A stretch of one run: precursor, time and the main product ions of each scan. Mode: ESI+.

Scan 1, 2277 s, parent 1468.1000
m/e          I
-------------------------
734.589      100
735.581      78
733.572      78
736.552      27
732.590      25
748.688      17
749.617      14
747.593      12
1409.134     9
761.678      8
707.668      7
918.655      6
948.751      6
760.561      5

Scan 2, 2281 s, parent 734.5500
m/e          I
-------------------------
184.041      100
185.035      31
186.052      13

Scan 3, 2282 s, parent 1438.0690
m/e          I
-------------------------
732.584      100
706.569      89
746.595      14
720.584      13
915.651      6
1379.108     5
889.605      5
733.577      4
705.728      3
917.681      2
734.572      2
916.645      2
791.640      2
918.670      2

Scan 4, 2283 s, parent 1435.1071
m/e          I
-------------------------
915.636      100
732.564      71
703.615      56
746.609      7
717.595      4
916.699      2
733.669      2
702.723      2
835.666      2
685.625      2
886.660      2
1376.111     1
856.651      1

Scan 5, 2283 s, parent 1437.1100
m/e          I
-------------------------
916.668      100
733.593      85
917.649      79
704.593      65
705.714      54
732.603      53
734.583      45
915.653      39
703.618      31
678.674      16
747.629      13
679.583      11
758.671      10
759.681      7

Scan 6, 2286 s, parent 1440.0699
m/e          I
-------------------------
733.593      100
707.566      92
734.585      60
732.590      54
706.564      52
708.565      50
747.625      14
721.649      11
1381.089     10
748.621      9
720.607      8
722.562      7
746.603      7
917.702      5

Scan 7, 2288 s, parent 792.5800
m/e          I
-------------------------
184.011      100
607.594      21
651.560      12
185.020      5
606.559      4
605.601      3
774.604      2
525.307      2
733.590      2
186.031      1
623.610      1
650.647      1
526.286      1
508.470      1

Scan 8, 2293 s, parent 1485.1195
m/e          I
-------------------------
965.663      100
782.620      85
703.601      52
796.599      8
753.566      4
752.571      4
732.682      4
783.542      3
733.608      3
717.713      2
702.604      2
1426.195     2
966.714      2
885.809      2

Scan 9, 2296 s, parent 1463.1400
m/e          I
-------------------------
759.700      100
943.801      75
941.820      58
704.747      54
731.524      52
942.725      45
705.688      44
733.527      40
703.573      36
758.702      32
760.701      25
730.578      24
732.666      24
916.675      24

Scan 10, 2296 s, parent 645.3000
m/e          I
-------------------------
628.162      100
269.201      19
268.224      17
341.956      11
503.527      8
267.318      8
343.068      6
270.271      4
626.519      4
589.511      4
636.991      3
504.475      2
344.107      2
271.287      2

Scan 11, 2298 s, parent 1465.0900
m/e          I
-------------------------
732.592      100
733.591      92
746.592      15
747.575      12
916.745      6
759.655      5
1406.071     5
707.583      5
706.590      5
915.737      5
758.587      4
818.738      2
734.592      1

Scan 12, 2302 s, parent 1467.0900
m/e          I
-------------------------
734.577      100
733.561      97
735.575      44
732.568      38
748.585      15
747.596      11
1408.084     7
917.703      7
749.661      6
746.532      5
707.566      5
759.552      5
708.584      5
760.566      4

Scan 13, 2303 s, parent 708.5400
m/e          I
-------------------------
184.024      100
185.016      33
185.990      14
652.355      5

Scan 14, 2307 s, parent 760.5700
m/e          I
-------------------------
184.035      100
185.015      27
186.021      10

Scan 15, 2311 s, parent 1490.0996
m/e          I
-------------------------
758.583      100
732.572      92
772.635      14
746.599      11
1431.172     6
941.731      5
915.748      5
759.213      3
783.575      2
784.638      2
706.579      2
707.648      1
843.724      1
817.759      1

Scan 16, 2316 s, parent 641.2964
m/e          I
-------------------------
624.215      100
267.218      61
339.980      21
249.299      3
622.514      1
625.020      1

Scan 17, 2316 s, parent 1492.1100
m/e          I
-------------------------
759.606      100
733.601      92
760.622      67
758.605      54
732.606      53
734.680      51
773.715      16
747.583      15
774.694      12
1433.029     11
746.624      10
748.639      8
942.761      8
772.677      7

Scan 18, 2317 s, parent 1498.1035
m/e          I
-------------------------
766.624      100
732.607      55
780.619      13
746.617      11
915.683      8
792.641      7
1439.098     6
767.249      5
949.708      3
740.640      3
716.508      3
758.718      2
706.577      2
782.572      2

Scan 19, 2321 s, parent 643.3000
m/e          I
-------------------------
626.195      100
267.191      38
269.226      15
268.237      11
341.996      9
340.049      4
341.037      3
249.276      2
250.235      2
624.432      2
582.688      1
251.189      1
587.565      1

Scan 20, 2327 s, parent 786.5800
m/e          I
-------------------------
184.010      100
185.004      25
186.009      10
743.500      8
645.504      7
727.504      2
522.394      1

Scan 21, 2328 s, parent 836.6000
m/e          I
-------------------------
183.993      100
185.001      20
651.551      15
186.003      4
523.341      2
553.326      1
522.369      1

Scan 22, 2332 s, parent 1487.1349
m/e          I
-------------------------
782.583      100
965.660      88
705.596      55
967.744      8
796.601      8
784.597      6
703.666      4
783.617      4
719.670      3
966.675      3
704.603      3
728.554      2
888.733      2
766.660      2

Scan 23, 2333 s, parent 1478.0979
m/e          I
-------------------------
758.569      100
720.560      83
746.601      18
732.574      15
734.623      12
772.592      12
1419.088     7
903.672      5
941.700      4
759.610      4
760.645      2
843.616      2
733.956      2
844.647      1

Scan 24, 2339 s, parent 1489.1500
m/e          I
-------------------------
784.600      100
967.673      92
705.594      64
783.600      22
966.715      18
706.666      15
782.701      11
798.630      10
707.690      6
965.670      5
719.673      4
759.567      3
730.760      3
1430.231     3

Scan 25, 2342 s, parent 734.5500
m/e          I
-------------------------
184.007      100
184.990      30
185.999      13
350.219      5
385.317      2
716.496      1

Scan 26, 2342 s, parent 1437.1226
m/e          I
-------------------------
915.653      100
732.574      100
705.629      66
746.613      9
916.723      4
719.668      4
1378.147     4
733.551      3
704.767      2
835.713      2
917.714      1
888.713      1

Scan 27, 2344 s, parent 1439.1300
m/e          I
-------------------------
733.628      100
916.697      77
706.648      77
917.684      61
732.610      60
707.615      52
734.601      52
705.620      38
915.668      32
747.620      10
746.631      7
721.638      6
720.738      5
748.756      5

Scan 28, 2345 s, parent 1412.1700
m/e          I
-------------------------
706.627      100
707.619      54
889.698      53
705.633      49
890.683      45
888.678      15
720.646      5
721.710      3
719.606      3
1353.223     1
367.151      1
891.754      1
708.703      1
704.763      1

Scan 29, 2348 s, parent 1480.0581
m/e          I
-------------------------
759.705      100
721.652      79
760.601      67
722.671      53
758.669      52
720.555      41
747.625      26
1421.112     22
734.673      21
774.651      16
733.591      15
748.688      15
746.699      14
735.551      12

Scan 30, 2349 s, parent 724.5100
m/e          I
-------------------------
365.247      100
364.254      72
366.262      54
706.541      34
360.250      32
361.253      24
359.243      16
668.387      8
583.491      5
267.219      2
648.470      1
266.225      1
363.286      1
707.501      1

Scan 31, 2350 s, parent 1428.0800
m/e          I
-------------------------
721.554      100
707.614      95
706.675      87
905.761      70
722.571      64
705.633      53
906.603      53
720.593      52
904.748      31
708.682      31
723.568      27
903.867      25
736.721      11
907.690      8

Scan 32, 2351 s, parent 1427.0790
m/e          I
-------------------------
720.635      100
721.633      92
706.660      79
905.755      77
904.708      68
707.611      61
705.670      43
903.744      42
722.335      12
734.701      9
709.768      6
791.961      6
719.645      5
1367.960     5

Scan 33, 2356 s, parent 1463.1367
m/e          I
-------------------------
758.606      100
941.669      96
705.629      54
772.624      8
719.707      4
942.668      3
759.581      2
1404.251     2
888.748      2
704.733      2
861.813      2
843.789      1
943.607      1

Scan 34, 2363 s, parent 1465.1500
m/e          I
-------------------------
759.611      100
942.709      74
706.636      64
943.687      62
760.603      59
758.612      56
707.621      40
705.643      32
941.701      31
732.575      27
733.582      25
773.704      10
1406.216     6
772.615      6

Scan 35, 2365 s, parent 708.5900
m/e          I
-------------------------
184.072      100
185.075      34
186.076      24
187.079      3
124.999      2
104.106      1

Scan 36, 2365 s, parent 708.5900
m/e          I
-------------------------
184.024      100
185.005      44
186.008      32
690.600      8
187.006      4

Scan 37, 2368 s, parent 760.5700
m/e          I
-------------------------
184.045      100
185.044      27
186.061      10

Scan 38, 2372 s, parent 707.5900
m/e          I
-------------------------
184.027      100
185.024      29
186.021      10
689.592      6

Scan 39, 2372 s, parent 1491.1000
m/e          I
-------------------------
758.617      100
732.599      99
759.618      94
733.655      86
785.698      79
969.783      46
786.715      40
968.705      37
784.732      34
706.625      29
707.645      21
1432.156     19
705.679      18
967.647      18

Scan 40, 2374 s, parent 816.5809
m/e          I
-------------------------
184.007      100
631.593      20
550.350      17
675.553      14
506.446      3
798.678      2
756.619      2
185.053      1
757.589      1
605.598      1

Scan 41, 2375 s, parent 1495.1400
m/e          I
-------------------------
790.605      100
973.665      69
705.579      50
804.726      7
719.789      4
706.332      2
736.658      2
791.812      2
761.667      2
974.850      2
792.784      2
737.681      2
735.694      2
733.636      2

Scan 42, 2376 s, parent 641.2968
m/e          I
-------------------------
624.207      100
267.220      61
339.992      19
585.445      5
249.222      3
622.605      2
584.367      2

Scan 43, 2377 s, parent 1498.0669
m/e          I
-------------------------
792.620      100
766.558      100
791.638      72
706.681      62
793.716      58
975.740      56
976.688      53
732.567      50
740.673      33
758.704      31
707.584      27
784.667      27
705.631      25
790.631      25

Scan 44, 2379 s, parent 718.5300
m/e          I
-------------------------
577.541      100
184.030      39
576.549      14
575.563      10
556.573      7
578.232      5
185.019      5
700.613      3

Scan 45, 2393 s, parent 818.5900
m/e          I
-------------------------
184.035      100
185.028      19
633.624      13
551.352      11
550.374      5
552.349      5
186.027      4
759.603      3
507.393      3
677.684      2
800.484      2
506.390      1
649.502      1

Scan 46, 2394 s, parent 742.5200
m/e          I
-------------------------
601.530      100
184.020      18
600.568      12
599.562      8
683.498      7
602.199      5
559.508      1

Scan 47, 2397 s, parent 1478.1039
m/e          I
-------------------------
758.614      100
720.605      88
746.612      62
732.599      52
772.699      17
734.595      13
760.598      9
1419.181     8
941.784      6
903.627      6
759.515      4
915.709      3
929.795      2
805.805      1

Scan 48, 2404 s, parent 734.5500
m/e          I
-------------------------
184.012      100
185.013      27
186.000      12
350.234      2

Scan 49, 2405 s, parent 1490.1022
m/e          I
-------------------------
758.572      100
732.560      85
784.636      22
772.646      15
706.601      13
746.614      12
785.613      7
941.638      6
1431.130     6
968.728      6
759.357      5
967.704      5
915.687      4
705.642      3

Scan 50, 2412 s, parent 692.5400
m/e          I
-------------------------
184.013      100
185.009      25
186.002      10
636.439      8
451.301      3
452.288      3
551.548      2
482.370      1
450.299      1

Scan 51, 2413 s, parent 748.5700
m/e          I
-------------------------
184.021      100
390.270      48
185.012      28
359.267      12
186.005      11
730.557      9
388.256      9
364.272      6
385.345      2
361.221      2
624.535      1
607.559      1

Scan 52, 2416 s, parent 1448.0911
m/e          I
-------------------------
758.621      100
690.586      76
772.720      14
716.595      12
704.573      11
732.650      10
941.722      9
1389.177     6
873.647      4
746.632      3
915.777      2
691.565      2
730.730      1
759.521      1

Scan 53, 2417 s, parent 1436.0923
m/e          I
-------------------------
746.599      100
690.582      87
704.589      15
760.597      14
929.675      9
720.580      7
716.580      6
1377.053     6
873.640      5
747.615      2
916.708      2
915.712      2
732.665      1
691.584      1

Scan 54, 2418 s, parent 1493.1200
m/e          I
-------------------------
746.623      100
747.618      96
760.635      19
761.638      17
1434.190     6
930.686      6
929.670      5
773.667      4
772.623      4
733.591      4
759.614      3
734.590      3
720.671      3
721.614      2

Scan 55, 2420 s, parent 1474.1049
m/e          I
-------------------------
784.635      100
690.589      77
716.614      29
758.610      27
798.702      17
704.592      11
967.763      7
1415.125     7
772.703      5
873.680      4
730.609      4
783.670      4
691.667      3
782.628      2

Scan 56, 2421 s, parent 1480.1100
m/e          I
-------------------------
747.610      100
733.613      79
790.609      72
748.587      55
746.583      47
734.602      46
690.564      42
721.590      39
759.616      38
760.625      34
732.579      32
720.583      23
722.561      20
1421.174     20

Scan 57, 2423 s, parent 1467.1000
m/e          I
-------------------------
747.595      100
746.599      95
720.569      85
721.576      84
760.688      17
734.612      17
761.713      16
735.578      12
1407.954     9
904.709      7
733.649      6
930.766      6
929.877      5
748.582      4

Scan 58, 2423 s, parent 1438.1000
m/e          I
-------------------------
747.637      100
691.591      90
746.610      75
692.644      65
748.626      60
732.593      48
690.573      39
706.572      37
705.679      20
1379.145     20
761.755      16
720.645      15
718.588      12
916.674      11

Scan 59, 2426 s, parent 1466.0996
m/e          I
-------------------------
746.583      100
720.585      92
760.665      18
734.664      17
733.590      8
1407.197     8
903.715      6
747.636      6
732.630      5
707.632      5
759.595      5
929.738      4
748.674      4
719.607      3

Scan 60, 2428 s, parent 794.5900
m/e          I
-------------------------
184.031      100
653.583      32
185.010      19
735.530      14
186.003      5
652.603      4
611.636      3
651.546      2

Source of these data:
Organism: Homo sapiens
Mass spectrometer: LTQ Orbitrap Velos
Preparation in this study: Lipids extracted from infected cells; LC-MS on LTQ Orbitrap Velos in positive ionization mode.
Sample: strain: 2B4; material: cells; treatment: icSARS-CoV delta ORF6 mutant infection; dose: MOI 5; method: lipidomics, positive ionization, LTQ Orbitrap Velos; time: 48 h post-infection
Project: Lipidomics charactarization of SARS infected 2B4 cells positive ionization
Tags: proteomics
Repository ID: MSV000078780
